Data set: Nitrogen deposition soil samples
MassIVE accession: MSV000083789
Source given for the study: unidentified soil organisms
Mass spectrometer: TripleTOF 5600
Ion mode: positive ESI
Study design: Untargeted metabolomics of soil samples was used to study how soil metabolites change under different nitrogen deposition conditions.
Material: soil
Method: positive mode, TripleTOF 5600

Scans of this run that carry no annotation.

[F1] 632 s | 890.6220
strong (>30%): 381.3763 383.4019 647.6517 872.5984
medium (5-30%): 276.2685 364.3603 366.3569 366.3784 381.3923 530.5087 532.5140 548.4980 548.5230 564.5206 582.5493 647.7000 665.6631 710.5557 710.5683 710.6079 758.5732 872.6323 890.6221
weak (<5%): 100.1121 530.4854

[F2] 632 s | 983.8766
strong (>30%): 665.5969 983.8625
medium (5-30%): 384.3264 401.3558 666.5982 683.6147 947.8593 965.8485 965.9069 966.9231
weak (<5%): 548.4791

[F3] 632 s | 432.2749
strong (>30%): 60.0830 119.0894
medium (5-30%): 80.0520 107.0857 135.0815 186.1237 415.2369
weak (<5%): 46.0670

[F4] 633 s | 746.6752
strong (>30%): 384.3259 401.3519 665.5942 701.6210 723.5966
medium (5-30%): 669.6196 683.6018
weak (<5%): 355.3046 387.3449 388.3494 666.6030 668.6172 687.6123 687.6471 693.6694 729.6452

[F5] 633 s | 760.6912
strong (>30%): 384.3271 401.3513 665.5974 701.6221
medium (5-30%): 683.6109 701.5803 760.6805
weak (<5%): 355.2985 666.6108 667.6165

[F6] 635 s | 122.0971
strong (>30%): 77.0384 79.0536 106.0641 122.0950
medium (5-30%): 53.0403 78.0344 80.0493 81.0682 92.0490 107.0715 120.0793
weak (<5%): 41.0410 51.0243 63.0257 65.0395 66.0456 67.0446 80.0619 91.0407 91.0530 94.0646 103.0550 105.0584

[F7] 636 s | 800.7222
strong (>30%): 401.3535 665.5999 701.6273 800.7291
medium (5-30%): 100.1126 381.3742 384.3203 384.3371 400.3709 401.3688 645.6250 665.6310 665.6562 683.5892 683.6382 701.6045 740.6039 740.6481
weak (<5%): 740.5809

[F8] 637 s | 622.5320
strong (>30%): 318.2827 360.3260 563.4597
medium (5-30%): 177.1226 276.2359 360.3052 381.3009 604.5508
weak (<5%): 79.0530 83.0854 111.1152 135.1201

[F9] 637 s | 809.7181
strong (>30%): 399.3607 411.3629
medium (5-30%): 384.3216 401.3556 665.5975 724.6027 809.7094
weak (<5%): 97.0644 327.2675 381.3480

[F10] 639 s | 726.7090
strong (>30%): 645.6310 681.6486
medium (5-30%): 364.3692 381.3906 649.6583 663.6373 667.6877
weak (<5%): 364.3444 546.5276 627.6221 649.6180 649.6409 663.6779 667.6523 681.5891 681.7084

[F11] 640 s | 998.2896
strong (>30%): 355.0714 371.1016 429.0854 998.2783
medium (5-30%): 223.0607 281.0522 341.0199 445.1154 445.1400 503.1125 519.1459 663.5821 963.2538 981.8422 981.9008
weak (<5%): 147.0640 221.0792 267.0015 297.0799 297.0936 415.0226 429.1213 651.1448 663.5517 681.5989 741.1705 963.1853 981.8622

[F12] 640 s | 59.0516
strong (>30%): 43.0194
medium (5-30%): 42.0133

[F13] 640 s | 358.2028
strong (>30%): 46.0687 80.0513 341.0862
medium (5-30%): 105.0679 133.0674 189.0311

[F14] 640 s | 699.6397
strong (>30%): 681.6271
medium (5-30%): 384.3282 400.3534 401.3536 417.3795 663.5872 665.6010 699.6460
weak (<5%): 105.0706 145.0970 382.2888 398.3487 399.3470 400.3834 403.3691 417.3960 663.5714 682.5907 682.6334

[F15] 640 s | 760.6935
strong (>30%): 384.3263 401.3523 665.5995 701.6205
medium (5-30%): 683.6010 760.6938
weak (<5%): 355.2946 367.3065 395.3682 400.3804 666.6053 702.6532

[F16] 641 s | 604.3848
strong (>30%): 177.1271 207.1015 263.1685 604.3774
medium (5-30%): 87.0472 163.0765 219.1404 334.2351 352.2611 475.2287 586.4813
weak (<5%): 105.0643 121.0666 475.2426 586.4146 586.4402

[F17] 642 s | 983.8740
strong (>30%): 665.5986 983.8831
medium (5-30%): 384.3253 401.3542 683.6032 947.8815 965.8646
weak (<5%): 201.1667 355.2856 355.3056 383.3092 664.5629 965.8955

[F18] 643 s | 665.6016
strong (>30%): 647.6422
medium (5-30%): 100.1126 364.3590 366.3730 381.3843 383.3993
weak (<5%): 384.3234 401.3521

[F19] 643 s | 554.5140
strong (>30%): 518.5021 536.4933 554.5159
medium (5-30%): 80.0490 81.0732 163.0724 262.2520 266.9964 280.2675
weak (<5%): 71.0859 135.1192 256.2603 298.2655

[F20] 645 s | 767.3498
strong (>30%): 738.5249 738.5620 767.3478
medium (5-30%): 395.1783 484.3301 738.6119
weak (<5%): 102.1279 195.0348 383.4068 708.5599

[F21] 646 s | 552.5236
strong (>30%): 262.2528 516.4763 534.4839
medium (5-30%): 105.0709 107.0490 121.0648 133.0644 145.0635 147.0788 163.0749 250.2529 264.2694 280.2609 282.2778 504.4781
weak (<5%): 91.0547 94.0642 95.0844 189.0930 223.1316 233.2283 245.2257 272.2555 295.1371 325.1479 470.4704 486.4695 498.4703

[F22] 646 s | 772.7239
strong (>30%): 386.3393 695.6412 713.6535
medium (5-30%): 354.3438 382.2834 383.3224 384.3160 401.3573 403.3661 412.3604 414.3824 429.3680 429.3900 495.4562 578.5522 596.5508 665.6138 667.6169 683.6063 685.6379 687.6458 695.6784 713.6827 737.5794 737.6638 754.6183 755.5809 772.7325

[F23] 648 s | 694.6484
strong (>30%): 413.3755
medium (5-30%): 383.3875 410.4214 413.3503 414.3797 676.6885
weak (<5%): 100.1140 109.0641 384.4032 413.4170 676.6260 676.6472

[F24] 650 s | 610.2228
strong (>30%): 266.9993 355.0700
medium (5-30%): 73.0482 147.0655 221.0847 281.0516 326.9663 400.9846 415.0368
weak (<5%): 207.0320 356.0709 371.1001 489.0562 577.1259

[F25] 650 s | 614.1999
strong (>30%): 268.9992 357.0661 358.0697 359.0670
medium (5-30%): 73.0480 147.0652 149.0631 221.0835 222.0832 223.0820 224.0820 266.9978 268.0005 269.9996 270.9972 281.0511 282.0525 283.0480 284.0486 285.0448 328.9648 355.0697 356.0689 402.9830 403.9814 404.9808 419.0352 493.0500

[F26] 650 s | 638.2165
strong (>30%): 620.6174 638.2114
medium (5-30%): 46.0691 100.1146 334.2484 335.2506 352.2521 355.0730 355.3638 381.3839 382.3962 584.5679 602.5717 603.4636 603.4974 603.5394 603.6088 619.6082 620.5212 620.6602 621.4592 621.4791 621.4982
weak (<5%): 281.0487 296.3406 334.2265 356.3744 381.3674

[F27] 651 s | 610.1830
strong (>30%): 221.0849 266.9994 281.0519 355.0698 610.1828
medium (5-30%): 73.0481 147.0660 326.9672 400.9855 415.0348
weak (<5%): 207.0315 371.1014 489.0542 577.1272

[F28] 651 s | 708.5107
strong (>30%): 495.2652 551.3290 607.3891 663.4514 708.5108
medium (5-30%): 439.2028
weak (<5%): 266.9982 383.1423 664.4492

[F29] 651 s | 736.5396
strong (>30%): 74.0972 495.2705 736.5452
medium (5-30%): 327.0818 383.1521 439.2064 551.3287 607.3589 607.3881 607.4147 663.4514 708.6129 708.6337
weak (<5%): 439.2329 552.3433 708.5425 708.6005

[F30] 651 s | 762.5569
strong (>30%): 762.5582
medium (5-30%): 100.1132 495.2734 607.4089 663.4421 736.6519
weak (<5%): 83.0880 89.0579 386.3331 402.3565 439.2015 551.3074 551.3287 573.5084 607.3877 667.6024 667.6220 686.4069 736.5291 745.3576

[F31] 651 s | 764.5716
strong (>30%): 102.1286 663.4540 764.5706
medium (5-30%): 495.2657 551.3279 607.3989
weak (<5%): 100.1125 102.0935 575.4934 607.3680 663.4911

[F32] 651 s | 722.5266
strong (>30%): 607.3906 663.4526 722.5269
medium (5-30%): 439.2027 495.2682 551.3286 685.4423
weak (<5%): 60.0833 383.1437 664.4447

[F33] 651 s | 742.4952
strong (>30%): 80.0504 495.2649 551.3292 607.3928 663.4547 742.4962
medium (5-30%): 439.2026

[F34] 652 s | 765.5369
strong (>30%): 102.1273
medium (5-30%): 102.0910 103.1304 495.2669 552.3350 664.4437 765.5403
weak (<5%): 496.2707 551.3201 608.3948 664.2911 664.4701 666.4517

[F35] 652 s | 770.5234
strong (>30%): 108.0812 685.4413
medium (5-30%): 663.4759 685.3895 686.4142 702.4097
weak (<5%): 92.0499 102.1274 495.2645 496.2654 665.4693 686.4471 702.3633 753.5915 765.5682 770.5155

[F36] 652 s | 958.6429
strong (>30%): 251.1865 279.1808 296.2074 663.4518
medium (5-30%): 296.2528 495.2669 551.3338 607.3640 607.3992
weak (<5%): 145.1244 296.1347 551.3036 680.4719 887.7911 958.6396

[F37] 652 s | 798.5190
strong (>30%): 136.1119 663.4503
medium (5-30%): 91.0551 495.2663 551.3282 607.3915
weak (<5%): 439.2034

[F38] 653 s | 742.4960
strong (>30%): 80.0506 551.3276 607.3881 663.4511 742.4922
medium (5-30%): 439.2018 495.2669
weak (<5%): 724.5697

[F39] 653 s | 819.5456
strong (>30%): 495.2660 685.4401
medium (5-30%): 80.0513 157.0839 383.1482 439.2022 551.3295 607.4032 663.4878 819.5464
weak (<5%): 156.0827 283.0213 496.2605 607.3712 742.5427 751.6207

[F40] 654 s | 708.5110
strong (>30%): 495.2669 551.3282 607.3904 663.4523 708.5081
medium (5-30%): 383.1397 439.2042
weak (<5%): 327.0794 496.2654 608.3943 664.4513

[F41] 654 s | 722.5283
strong (>30%): 495.2650 551.3301 607.3919 663.4523 722.5283
medium (5-30%): 60.0836 439.2029
weak (<5%): 327.0830 383.1381 608.3843 708.6244

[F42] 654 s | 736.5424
strong (>30%): 74.0976 736.5373
medium (5-30%): 495.2618 551.3207 607.3871 663.4625 664.4677
weak (<5%): 607.4055 683.5545

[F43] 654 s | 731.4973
strong (>30%): 696.6494
medium (5-30%): 384.3251 385.3312 386.3426 401.3545 402.3549 414.3763 415.3784 431.4029 432.4019 668.6144 686.6410 714.6331 714.6594
weak (<5%): 105.0711 355.2941 387.3506 404.3847 667.5997 667.6125 668.6555 695.6060 695.6498

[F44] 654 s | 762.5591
strong (>30%): 100.1130 762.5610
medium (5-30%): 414.3687 415.3761 551.3254 607.3994 663.4528 745.5850
weak (<5%): 83.0887 100.0767 373.1877 384.3382 385.3237 385.3373 402.3524 402.3748 439.2044 495.2630 495.2803 551.2829 551.3625 667.5861 667.6317 681.5931 685.6003 686.4519 702.5981 745.3777

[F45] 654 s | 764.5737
strong (>30%): 102.1288 764.5695
medium (5-30%): 495.2643 551.3257 663.4592
weak (<5%): 100.1130 102.0946 551.3608 575.5023 607.4040 664.4648 665.4507 762.5815

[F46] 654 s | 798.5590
strong (>30%): 136.1119
medium (5-30%): 91.0560 102.1284 495.2742 551.3143 607.3636 607.3969 663.4507
weak (<5%): 121.0874 136.0225 439.2006 551.3400 552.3297 664.4193 740.6071 764.5702

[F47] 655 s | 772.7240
strong (>30%): 695.6479 735.6372
medium (5-30%): 184.0730 311.2598 339.2840 355.2904 384.3248 401.3527 414.3696 431.4022 575.5036 713.6553 772.7248
weak (<5%): 108.0807 575.4718 578.5583 685.4142 685.4462 687.4424 695.7260 696.6246 704.6309 713.6865 736.6216

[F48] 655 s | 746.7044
strong (>30%): 384.3253 401.3530 665.5958 701.6194 723.5986
medium (5-30%): 683.6077
weak (<5%): 355.3009 385.3268 496.2726 666.5977 669.6286 684.6028 693.6233

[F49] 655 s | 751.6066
strong (>30%): 384.3279 751.6085
medium (5-30%): 88.1131 355.3048 401.3792 495.2624 551.3293 607.3903 663.4432 664.4692 665.5750 665.6285
weak (<5%): 89.1149 131.0840 291.2260 401.3416 401.3606 429.3759 495.2921 669.6204 749.2530

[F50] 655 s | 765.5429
strong (>30%): 102.1287
medium (5-30%): 103.1304 496.2575 608.3762 664.4427 751.5945
weak (<5%): 102.0912 495.2781 552.3256 576.4895 648.6594

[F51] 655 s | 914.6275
strong (>30%): 663.4468
medium (5-30%): 235.1518 252.1799 551.3254 572.5485 607.3686 607.3882 680.4877
weak (<5%): 151.0921 207.1616 495.2772 551.2964 608.3921 765.5400
